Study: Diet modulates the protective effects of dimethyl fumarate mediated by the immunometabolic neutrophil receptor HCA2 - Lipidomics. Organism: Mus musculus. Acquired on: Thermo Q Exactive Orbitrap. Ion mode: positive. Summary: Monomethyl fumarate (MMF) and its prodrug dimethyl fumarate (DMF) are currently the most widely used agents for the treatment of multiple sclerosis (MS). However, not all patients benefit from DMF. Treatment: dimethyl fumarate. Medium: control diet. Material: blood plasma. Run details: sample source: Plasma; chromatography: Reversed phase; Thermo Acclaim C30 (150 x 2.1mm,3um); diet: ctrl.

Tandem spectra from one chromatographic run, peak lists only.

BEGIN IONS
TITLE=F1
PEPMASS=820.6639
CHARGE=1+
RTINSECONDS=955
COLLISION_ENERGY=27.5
820.667 100
313.748 8
184.074 25
91.950 18
END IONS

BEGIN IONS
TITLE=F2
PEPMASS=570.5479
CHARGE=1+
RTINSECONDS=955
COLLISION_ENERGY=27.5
570.546 100
295.132 27
264.193 35
259.830 28
225.223 48
194.005 35
144.078 27
95.086 55
91.954 66
91.948 65
81.070 39
71.086 44
69.070 47
57.070 60
END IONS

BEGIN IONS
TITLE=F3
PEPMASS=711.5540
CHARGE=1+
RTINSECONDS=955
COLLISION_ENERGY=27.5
711.553 100
559.789 54
109.131 53
109.102 50
102.111 53
91.954 87
91.949 65
65.024 42
50.988 40
END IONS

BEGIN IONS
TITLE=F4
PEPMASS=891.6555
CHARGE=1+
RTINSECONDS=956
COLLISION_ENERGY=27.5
823.668 14
764.596 61
640.603 100
146.982 17
86.097 20
END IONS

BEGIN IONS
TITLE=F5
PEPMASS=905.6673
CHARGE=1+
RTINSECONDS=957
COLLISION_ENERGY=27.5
823.674 14
764.598 46
640.603 75
364.795 10
185.077 12
184.074 100
91.952 42
89.959 9
86.097 26
63.912 8
END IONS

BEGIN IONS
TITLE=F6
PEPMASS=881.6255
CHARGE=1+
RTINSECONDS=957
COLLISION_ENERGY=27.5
823.663 19
769.398 13
764.597 85
755.542 12
640.601 100
252.030 11
91.951 41
86.097 33
END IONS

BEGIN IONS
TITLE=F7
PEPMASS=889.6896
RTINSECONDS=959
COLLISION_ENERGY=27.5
889.693 100
683.657 6
621.482 8
609.451 49
599.503 6
413.001 6
291.194 24
273.183 9
162.911 5
141.164 5
98.855 7
91.954 12
91.948 14
END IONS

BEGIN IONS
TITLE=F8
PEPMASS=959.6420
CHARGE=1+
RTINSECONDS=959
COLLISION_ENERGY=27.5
823.674 17
764.597 61
640.603 100
146.983 13
91.954 9
91.948 5
86.097 19
END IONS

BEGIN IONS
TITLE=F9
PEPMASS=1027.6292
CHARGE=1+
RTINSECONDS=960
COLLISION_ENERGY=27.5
823.668 35
764.595 100
640.602 86
234.887 4
146.982 8
91.955 7
91.949 8
86.097 23
84.955 6
END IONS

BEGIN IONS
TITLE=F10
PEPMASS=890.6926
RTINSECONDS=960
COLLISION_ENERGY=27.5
890.696 100
804.698 11
764.580 11
695.038 9
640.600 10
610.451 23
609.448 11
543.992 9
513.192 8
445.319 8
322.925 8
319.860 9
310.689 9
291.193 15
277.089 10
233.937 7
222.014 12
202.124 7
192.803 8
177.162 7
152.058 8
134.907 8
97.105 7
91.953 38
END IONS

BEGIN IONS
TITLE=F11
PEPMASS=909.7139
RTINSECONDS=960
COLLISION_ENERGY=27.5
909.719 100
824.667 17
811.544 13
779.595 14
765.602 34
661.649 13
641.605 58
629.472 19
613.998 13
518.098 14
337.235 21
335.220 11
245.960 13
91.951 45
86.097 12
76.002 10
70.977 10
END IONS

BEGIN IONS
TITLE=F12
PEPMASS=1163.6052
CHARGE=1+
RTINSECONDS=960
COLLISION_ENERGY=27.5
1009.757 13
928.513 15
823.672 69
764.597 100
640.602 95
567.740 14
333.258 14
235.139 11
145.886 11
140.890 11
92.056 12
91.952 54
86.097 22
END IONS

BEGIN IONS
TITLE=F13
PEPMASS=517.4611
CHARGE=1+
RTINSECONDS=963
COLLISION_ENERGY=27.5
517.464 100
311.877 6
303.783 7
215.200 7
205.160 10
199.189 6
191.107 7
91.951 19
57.070 9
52.012 5
END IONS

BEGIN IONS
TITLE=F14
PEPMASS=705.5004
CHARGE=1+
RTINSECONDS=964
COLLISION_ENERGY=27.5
705.497 45
579.357 55
453.219 61
359.892 41
358.355 41
91.949 100
72.988 33
END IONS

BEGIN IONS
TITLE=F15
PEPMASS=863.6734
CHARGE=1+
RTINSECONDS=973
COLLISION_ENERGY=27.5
863.674 100
583.434 50
288.996 36
195.808 32
91.955 40
91.950 95
71.075 34
60.934 29
END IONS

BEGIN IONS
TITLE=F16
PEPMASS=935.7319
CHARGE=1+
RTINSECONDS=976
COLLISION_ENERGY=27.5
935.734 100
859.319 4
655.494 21
653.483 23
382.466 4
335.221 39
310.030 4
299.074 4
268.136 4
268.106 4
219.853 3
144.000 4
128.991 4
103.970 6
91.954 7
END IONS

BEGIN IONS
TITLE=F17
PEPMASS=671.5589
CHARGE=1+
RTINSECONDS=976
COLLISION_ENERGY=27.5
671.560 100
405.122 3
339.292 3
244.740 4
220.005 3
91.955 5
91.949 6
78.079 3
71.922 3
END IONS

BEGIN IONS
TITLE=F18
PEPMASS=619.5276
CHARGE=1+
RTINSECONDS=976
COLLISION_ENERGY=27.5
619.529 100
531.916 5
514.971 4
478.748 4
469.327 4
387.218 4
341.308 4
299.846 4
283.285 8
282.281 10
265.273 53
264.270 67
252.270 8
91.952 14
END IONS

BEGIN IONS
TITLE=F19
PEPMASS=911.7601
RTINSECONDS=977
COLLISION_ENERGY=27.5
713.681 25
434.039 23
387.017 23
137.885 22
123.083 19
91.950 100
END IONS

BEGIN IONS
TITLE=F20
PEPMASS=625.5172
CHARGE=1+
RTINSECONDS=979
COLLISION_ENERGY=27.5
625.513 100
540.890 19
222.083 15
91.954 45
72.995 14
END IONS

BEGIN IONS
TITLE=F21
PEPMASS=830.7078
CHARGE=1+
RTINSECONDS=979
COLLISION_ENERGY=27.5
765.996 8
742.431 7
672.649 6
650.640 19
629.229 7
588.303 7
466.187 7
300.291 16
282.280 8
185.078 14
184.074 100
91.954 12
91.949 14
60.045 13
END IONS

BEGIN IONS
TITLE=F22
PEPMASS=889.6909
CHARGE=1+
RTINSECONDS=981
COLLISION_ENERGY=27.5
889.695 100
711.183 9
672.936 9
611.467 10
609.449 21
599.496 10
94.058 7
91.954 17
91.948 15
END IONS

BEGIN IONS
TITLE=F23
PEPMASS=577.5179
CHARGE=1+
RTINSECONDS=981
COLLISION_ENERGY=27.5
577.518 100
446.286 6
159.202 6
143.028 6
105.951 7
91.952 20
END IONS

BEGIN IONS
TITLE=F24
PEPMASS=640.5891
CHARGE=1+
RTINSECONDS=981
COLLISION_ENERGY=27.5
276.029 29
241.565 31
220.572 25
142.087 26
141.230 26
131.473 32
94.319 23
91.951 100
END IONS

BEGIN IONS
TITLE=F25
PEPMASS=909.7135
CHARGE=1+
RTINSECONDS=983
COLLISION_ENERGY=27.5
909.721 100
653.473 23
629.478 20
471.443 16
457.186 15
441.838 16
376.371 17
335.219 35
202.859 13
158.007 15
109.101 18
91.954 34
91.948 25
81.070 18
73.060 15
END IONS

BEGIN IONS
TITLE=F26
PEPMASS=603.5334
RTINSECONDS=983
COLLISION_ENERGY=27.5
603.533 100
553.288 7
299.302 7
144.100 7
91.953 19
67.059 8
END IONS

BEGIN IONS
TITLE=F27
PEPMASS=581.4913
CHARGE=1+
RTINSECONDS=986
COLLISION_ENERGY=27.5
581.493 100
269.304 25
268.300 31
219.974 15
154.053 14
120.054 13
91.955 16
91.950 31
87.051 12
86.872 14
78.051 14
END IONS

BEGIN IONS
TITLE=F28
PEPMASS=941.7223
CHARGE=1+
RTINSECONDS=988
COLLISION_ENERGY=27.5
941.721 100
645.488 27
453.829 25
409.071 22
113.041 21
91.950 91
87.044 19
END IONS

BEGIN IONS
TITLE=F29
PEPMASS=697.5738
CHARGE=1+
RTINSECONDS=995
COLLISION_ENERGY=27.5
697.579 100
475.385 23
444.441 23
163.205 21
91.952 35
61.999 18
59.027 18
53.987 18
END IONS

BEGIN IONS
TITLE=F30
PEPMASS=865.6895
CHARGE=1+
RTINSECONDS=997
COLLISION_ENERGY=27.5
865.691 100
633.352 24
399.427 22
370.336 25
306.045 20
203.182 25
199.972 21
91.950 99
83.101 21
END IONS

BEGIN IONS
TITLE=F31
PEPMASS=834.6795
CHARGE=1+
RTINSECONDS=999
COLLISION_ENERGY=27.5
834.683 100
672.605 5
209.192 4
184.074 28
91.951 18
86.097 4
END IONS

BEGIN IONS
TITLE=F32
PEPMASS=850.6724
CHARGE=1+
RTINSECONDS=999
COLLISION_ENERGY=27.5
850.680 100
803.313 16
184.074 66
178.086 13
91.956 21
91.950 48
86.096 19
END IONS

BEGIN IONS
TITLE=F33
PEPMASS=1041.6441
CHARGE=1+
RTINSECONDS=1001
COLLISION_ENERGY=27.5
1019.548 5
837.684 50
778.613 94
654.619 100
345.048 5
309.281 5
299.365 4
244.143 5
146.982 9
91.950 27
86.097 19
END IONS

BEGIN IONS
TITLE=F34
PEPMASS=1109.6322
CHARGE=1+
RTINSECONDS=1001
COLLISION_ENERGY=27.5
837.688 37
800.043 7
778.613 92
778.493 8
654.617 100
651.229 6
146.983 11
120.105 7
91.952 29
86.097 23
END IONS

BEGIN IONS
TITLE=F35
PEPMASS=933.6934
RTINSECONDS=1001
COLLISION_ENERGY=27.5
814.226 53
728.706 54
522.065 50
509.329 50
379.755 51
283.928 47
229.038 42
187.117 43
110.122 48
103.928 35
91.954 100
81.070 43
END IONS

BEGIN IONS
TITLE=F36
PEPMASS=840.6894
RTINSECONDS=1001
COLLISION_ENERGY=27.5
840.680 16
781.629 52
775.248 12
657.633 100
656.624 31
449.072 11
419.167 14
184.075 38
157.845 10
146.983 47
123.055 11
91.950 32
86.097 47
END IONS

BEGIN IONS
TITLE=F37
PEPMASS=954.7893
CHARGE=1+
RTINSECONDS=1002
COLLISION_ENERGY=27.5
902.970 20
609.357 23
543.458 17
421.414 16
307.968 18
255.864 17
221.979 18
115.890 15
91.952 100
87.030 18
END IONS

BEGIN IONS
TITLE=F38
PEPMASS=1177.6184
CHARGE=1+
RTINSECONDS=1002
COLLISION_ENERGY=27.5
851.417 12
844.459 12
837.683 55
786.756 12
778.613 100
654.617 90
318.996 11
304.266 11
91.953 31
86.097 16
END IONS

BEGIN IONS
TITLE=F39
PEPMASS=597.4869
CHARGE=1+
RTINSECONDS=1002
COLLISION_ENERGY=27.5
597.488 93
428.214 45
181.842 42
152.887 44
95.086 64
91.953 100
91.948 54
81.070 73
67.055 61
65.948 43
END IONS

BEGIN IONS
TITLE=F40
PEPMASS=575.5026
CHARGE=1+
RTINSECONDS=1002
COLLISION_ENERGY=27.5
575.499 71
252.269 80
252.230 54
237.134 71
237.108 54
95.086 74
91.955 67
91.950 100
81.071 75
78.998 51
77.977 51
71.086 75
69.070 53
50.056 40
END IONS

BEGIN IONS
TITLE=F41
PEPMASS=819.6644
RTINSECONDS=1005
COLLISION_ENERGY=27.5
186.078 20
185.078 23
184.074 100
91.953 7
END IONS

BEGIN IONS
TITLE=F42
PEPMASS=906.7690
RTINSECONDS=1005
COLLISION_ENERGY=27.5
838.688 16
779.614 62
778.607 5
655.621 100
654.617 15
146.982 17
91.952 6
86.097 24
END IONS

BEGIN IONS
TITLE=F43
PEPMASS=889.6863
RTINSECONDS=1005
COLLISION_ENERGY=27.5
889.695 100
836.120 16
668.364 14
611.468 15
609.448 29
291.195 49
284.912 13
95.086 13
91.952 53
74.949 13
END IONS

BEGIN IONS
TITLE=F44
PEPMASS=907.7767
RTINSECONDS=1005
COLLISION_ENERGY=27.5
839.684 27
780.618 86
779.604 12
656.625 100
655.626 34
654.615 11
289.074 7
184.075 9
146.983 17
91.951 34
86.097 29
68.916 7
END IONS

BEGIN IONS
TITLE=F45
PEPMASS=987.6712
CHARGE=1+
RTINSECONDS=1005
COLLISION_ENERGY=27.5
837.679 19
824.930 13
778.612 68
775.543 14
654.620 100
546.559 12
211.794 10
200.898 11
146.982 29
120.884 11
91.950 32
86.097 29
76.061 9
END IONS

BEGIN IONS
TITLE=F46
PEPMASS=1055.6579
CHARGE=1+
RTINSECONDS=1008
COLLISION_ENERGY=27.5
875.505 16
837.679 51
833.329 15
778.607 97
706.579 17
654.616 100
453.776 16
424.070 16
408.763 16
353.065 14
337.272 13
112.125 13
91.954 46
91.948 34
END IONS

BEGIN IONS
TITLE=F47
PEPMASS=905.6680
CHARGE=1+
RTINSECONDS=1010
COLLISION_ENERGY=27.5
837.685 15
778.611 71
654.618 100
146.982 15
91.951 5
86.097 22
END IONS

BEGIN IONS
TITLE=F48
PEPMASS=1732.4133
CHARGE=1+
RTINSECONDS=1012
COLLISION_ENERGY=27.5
1639.892 14
837.689 20
794.499 13
779.616 33
778.615 57
683.977 11
655.624 34
654.618 100
232.193 9
213.810 8
200.442 8
155.608 8
141.265 6
130.076 8
END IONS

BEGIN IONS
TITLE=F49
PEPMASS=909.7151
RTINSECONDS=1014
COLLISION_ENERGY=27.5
909.718 100
886.298 11
768.630 11
653.478 12
629.478 22
431.400 10
335.223 26
104.075 11
94.106 9
91.953 40
END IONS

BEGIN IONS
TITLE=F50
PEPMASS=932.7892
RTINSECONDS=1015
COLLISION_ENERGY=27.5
875.221 31
463.284 26
453.372 31
296.139 31
231.779 29
190.971 29
91.955 66
91.949 100
75.968 24
END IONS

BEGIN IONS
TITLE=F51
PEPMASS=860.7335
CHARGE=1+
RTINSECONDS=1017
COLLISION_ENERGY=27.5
703.011 35
579.021 36
121.811 30
91.951 100
66.734 29
60.280 22
END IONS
